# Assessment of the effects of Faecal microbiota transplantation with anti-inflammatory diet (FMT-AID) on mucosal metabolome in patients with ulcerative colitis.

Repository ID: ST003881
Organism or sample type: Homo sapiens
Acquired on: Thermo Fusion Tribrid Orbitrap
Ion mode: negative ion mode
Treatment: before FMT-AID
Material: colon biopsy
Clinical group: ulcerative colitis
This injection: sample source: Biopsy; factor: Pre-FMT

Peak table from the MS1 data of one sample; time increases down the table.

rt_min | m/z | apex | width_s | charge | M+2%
6.58 | 898.501 | 1.3e4 | 9 | - | -
6.58 | 316.188 | 1.3e4 | 11 | - | -
6.58 | 326.904 | 8.7e3 | 126 | - | -
6.58 | 183.066 | 7.8e3 | 28 | - | -
6.61 | 178.978 | 5.5e4 | 254 | - | -
6.61 | 616.332 | 5.2e4 | 11 | 1 | -
6.61 | 256.955 | 3.5e4 | 220 | - | -
6.61 | 178.949 | 2.7e4 | 297 | - | -
6.61 | 196.985 | 2.0e4 | 46 | - | -
6.61 | 783.353 | 1.5e4 | 9 | - | -
6.61 | 241.120 | 8.9e3 | 11 | - | -
6.61 | 225.017 | 7.8e3 | 101 | - | -
6.61 | 145.942 | 7.8e3 | 59 | - | -
6.61 | 243.172 | 7.3e3 | 7 | - | -
6.61 | 100.926 | 6.7e3 | 23 | - | -
6.64 | 758.869 | 1.0e5 | 11 | 2 | -
6.64 | 450.080 | 3.8e4 | 78 | - | -
6.64 | 627.300 | 1.7e4 | 9 | - | -
6.64 | 769.860 | 1.6e4 | 12 | 2 | -
6.64 | 338.968 | 1.3e4 | 35 | - | -
6.64 | 431.234 | 1.1e4 | 11 | - | -
6.64 | 195.989 | 8.3e3 | 16 | - | -
6.64 | 286.177 | 6.8e3 | 11 | - | -
6.67 | 91.006 | 4.7e4 | 9 | - | -
6.67 | 661.783 | 3.0e4 | 7 | 2 | -
6.67 | 224.057 | 2.8e4 | 53 | - | -
6.67 | 389.041 | 2.1e4 | 7 | - | -
6.67 | 316.532 | 1.9e4 | 53 | - | -
6.67 | 300.193 | 1.8e4 | 14 | - | -
6.67 | 504.250 | 1.5e4 | 7 | - | -
6.67 | 233.103 | 8.3e3 | 11 | - | -
6.67 | 305.018 | 6.1e3 | 30 | - | -
6.70 | 818.891 | 6.4e4 | 7 | 2 | -
6.70 | 402.134 | 3.0e4 | 9 | - | -
6.70 | 458.078 | 2.0e4 | 73 | - | -
6.70 | 199.007 | 1.5e4 | 115 | - | -
6.70 | 444.247 | 1.4e4 | 9 | - | -
6.70 | 550.252 | 1.3e4 | 12 | - | -
6.70 | 385.874 | 1.2e4 | 87 | - | -
6.70 | 187.942 | 8.4e3 | 64 | - | -
6.70 | 293.971 | 8.3e3 | 27 | - | -
6.70 | 433.872 | 7.1e3 | 25 | - | -
6.70 | 118.051 | 7.0e3 | 21 | - | -
6.70 | 222.947 | 7.0e3 | 30 | - | -
6.70 | 194.051 | 6.7e3 | 12 | - | -
6.73 | 279.024 | 3.9e4 | 27 | - | -
6.73 | 387.225 | 1.4e4 | 11 | - | -
6.73 | 399.225 | 1.3e4 | 7 | - | -
6.73 | 324.004 | 1.1e4 | 35 | - | -
6.73 | 330.021 | 1.1e4 | 39 | - | -
6.73 | 502.118 | 9.6e3 | 43 | - | -
6.73 | 486.257 | 6.9e3 | 7 | - | -
6.76 | 376.152 | 6.5e4 | 9 | - | -
6.76 | 262.033 | 5.5e4 | 37 | - | -
6.76 | 149.024 | 4.5e4 | 11 | - | -
6.76 | 332.125 | 4.0e4 | 7 | - | -
6.76 | 417.236 | 2.6e4 | 11 | - | -
6.76 | 456.247 | 2.4e4 | 11 | - | -
6.76 | 435.134 | 2.1e4 | 51 | - | -
6.76 | 369.215 | 1.3e4 | 7 | - | -
6.76 | 221.010 | 1.3e4 | 119 | - | -
6.76 | 342.167 | 1.1e4 | 11 | - | -
6.76 | 176.952 | 1.0e4 | 226 | - | -
6.76 | 493.242 | 8.0e3 | 11 | - | -
6.76 | 277.877 | 7.2e3 | 23 | - | -
6.79 | 91.013 | 3.7e4 | 11 | - | -
6.79 | 174.002 | 2.6e4 | 112 | - | -
6.79 | 683.447 | 2.1e4 | 11 | 1 | -
6.79 | 286.970 | 1.2e4 | 222 | - | -
6.79 | 582.881 | 6.1e3 | 7 | - | -
6.82 | 191.946 | 2.8e4 | 256 | - | -
6.82 | 411.225 | 9.4e3 | 9 | - | -
6.82 | 453.236 | 8.6e3 | 9 | - | -
6.82 | 511.289 | 7.2e3 | 7 | - | -
6.82 | 73.970 | 6.9e3 | 46 | - | -
6.85 | 241.120 | 3.0e4 | 9 | - | -
6.85 | 326.209 | 2.8e4 | 12 | - | -
6.85 | 112.999 | 1.8e4 | 30 | - | -
6.85 | 250.072 | 1.3e4 | 27 | - | -
6.88 | 531.279 | 8.8e4 | 9 | 1 | -
6.88 | 743.406 | 4.6e4 | 9 | 1 | -
6.88 | 484.278 | 4.1e4 | 11 | - | -
6.88 | 327.118 | 2.8e4 | 7 | - | -
6.88 | 381.215 | 1.7e4 | 12 | - | -
6.88 | 416.150 | 1.5e4 | 7 | - | -
6.88 | 229.119 | 1.1e4 | 11 | - | -
6.88 | 343.199 | 8.1e3 | 9 | - | -
6.88 | 329.112 | 7.3e3 | 25 | - | -
6.88 | 147.066 | 6.8e3 | 18 | - | -
6.91 | 434.131 | 1.2e5 | 50 | - | -
6.91 | 333.113 | 4.0e4 | 7 | - | -
6.91 | 90.995 | 3.0e4 | 9 | - | -
6.91 | 150.056 | 2.8e4 | 41 | - | -
6.91 | 543.279 | 2.8e4 | 7 | - | -
6.91 | 194.906 | 2.7e4 | 167 | - | -
6.91 | 173.009 | 2.5e4 | 20 | - | -
6.91 | 518.299 | 1.9e4 | 9 | - | -
6.91 | 678.297 | 1.8e4 | 9 | - | -
6.91 | 243.172 | 1.6e4 | 9 | - | -
6.91 | 324.157 | 1.3e4 | 7 | - | -
